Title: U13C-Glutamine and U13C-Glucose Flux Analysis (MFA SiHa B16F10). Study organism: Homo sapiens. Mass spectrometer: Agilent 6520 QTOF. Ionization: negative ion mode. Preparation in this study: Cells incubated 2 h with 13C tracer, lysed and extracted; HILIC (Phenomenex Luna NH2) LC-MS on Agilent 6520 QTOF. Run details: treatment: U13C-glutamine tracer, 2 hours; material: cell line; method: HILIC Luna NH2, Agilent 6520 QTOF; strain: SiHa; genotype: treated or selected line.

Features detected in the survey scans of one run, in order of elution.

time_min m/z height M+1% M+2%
13.05 258.924 1.1e3 - -
13.05 198.913 1.1e3 - -
13.06 174.956 2.4e3 - -
13.06 204.914 1.4e3 - -
13.08 292.893 1.3e3 - -
13.08 124.964 1.0e3 - -
13.08 322.887 9.9e2 - -
13.10 155.947 1.8e3 - -
13.11 233.047 1.6e3 - -
13.11 141.124 1.1e3 - -
13.11 286.900 1.0e3 - -
13.11 235.181 1.0e3 - -
13.13 180.951 1.2e3 - -
13.15 222.929 1.7e3 - -
13.15 254.908 1.6e3 - -
13.15 216.922 1.2e3 - -
13.16 405.158 2.7e3 - -
13.16 352.864 1.1e3 - -
13.16 456.832 1.0e3 - -
13.18 138.943 2.7e3 - -
13.18 146.027 1.1e3 - -
13.20 98.953 2.7e3 - -
13.20 164.973 2.1e3 - -
13.20 336.902 1.7e3 - -
13.20 275.107 1.2e3 - -
13.20 314.925 1.1e3 - -
13.20 227.200 1.0e3 - -
13.21 134.973 2.3e3 - -
13.21 198.910 1.4e3 - -
13.21 253.022 1.3e3 - -
13.23 230.928 1.8e3 - -
13.23 336.907 1.6e3 - -
13.23 158.948 1.2e3 - -
13.23 310.928 1.2e3 - -
13.23 310.878 1.2e3 - -
13.23 215.034 1.1e3 - -
13.25 162.961 1.5e3 - -
13.25 355.044 1.2e3 - -
13.25 416.268 1.0e3 - -
13.26 176.046 2.3e3 - -
13.26 247.042 1.7e3 - -
13.28 257.046 1.5e3 - -
13.28 391.288 1.3e3 23 -
13.28 352.858 9.8e2 - -
13.30 471.904 1.2e3 - -
13.31 365.941 2.8e3 - -
13.31 405.934 1.6e3 - -
13.31 369.956 1.5e3 - -
13.31 263.003 1.2e3 - -
13.33 303.983 1.5e3 - -
13.35 263.991 3.2e3 - -
13.35 299.970 2.8e3 - -
13.35 440.990 1.3e3 - -
13.35 353.977 9.9e2 - -
13.36 198.020 2.8e3 - -
13.36 276.001 2.0e3 - -
13.36 371.005 1.5e3 - -
13.36 157.124 1.5e3 - -
13.36 436.980 1.1e3 - -
13.38 240.030 2.8e3 - -
13.38 312.041 1.6e3 - -
13.38 375.021 1.5e3 - -
13.40 293.964 1.0e3 - -
13.40 649.077 1.0e3 - -
13.41 327.981 1.7e3 - -
13.41 512.030 1.3e3 - -
13.43 339.043 2.7e3 - -
13.43 494.061 1.8e3 - -
13.43 218.049 1.6e3 - -
13.43 468.070 1.6e3 - -
13.43 472.079 1.1e3 - -
13.43 671.065 1.1e3 - -
13.43 527.048 1.1e3 - -
13.43 448.091 1.0e3 - -
13.43 645.066 1.0e3 - -
13.43 667.050 9.8e2 - -
13.45 294.075 3.3e3 - -
13.45 490.048 3.0e3 - -
13.45 114.022 2.9e3 - -
13.45 118.033 2.8e3 - -
13.45 450.098 2.8e3 - -
13.45 442.072 2.4e3 27 -
13.45 214.035 2.3e3 - -
13.45 312.045 1.8e3 - -
13.45 334.032 1.5e3 - -
13.46 292.067 2.8e3 - -
13.46 505.067 2.6e3 - -
13.46 71.017 2.2e3 - -
13.46 465.117 1.9e3 - -
13.46 74.026 1.6e3 - -
13.46 285.102 1.3e3 - -
13.46 531.063 1.2e3 - -
13.46 492.068 1.1e3 - -
13.46 664.100 1.0e3 - -
13.48 91.053 2.8e3 - -
13.48 504.064 2.8e3 - -
13.48 507.075 1.8e3 - -
13.48 456.087 1.3e3 - -
13.48 503.063 1.2e3 - -
13.50 487.098 2.1e3 - -
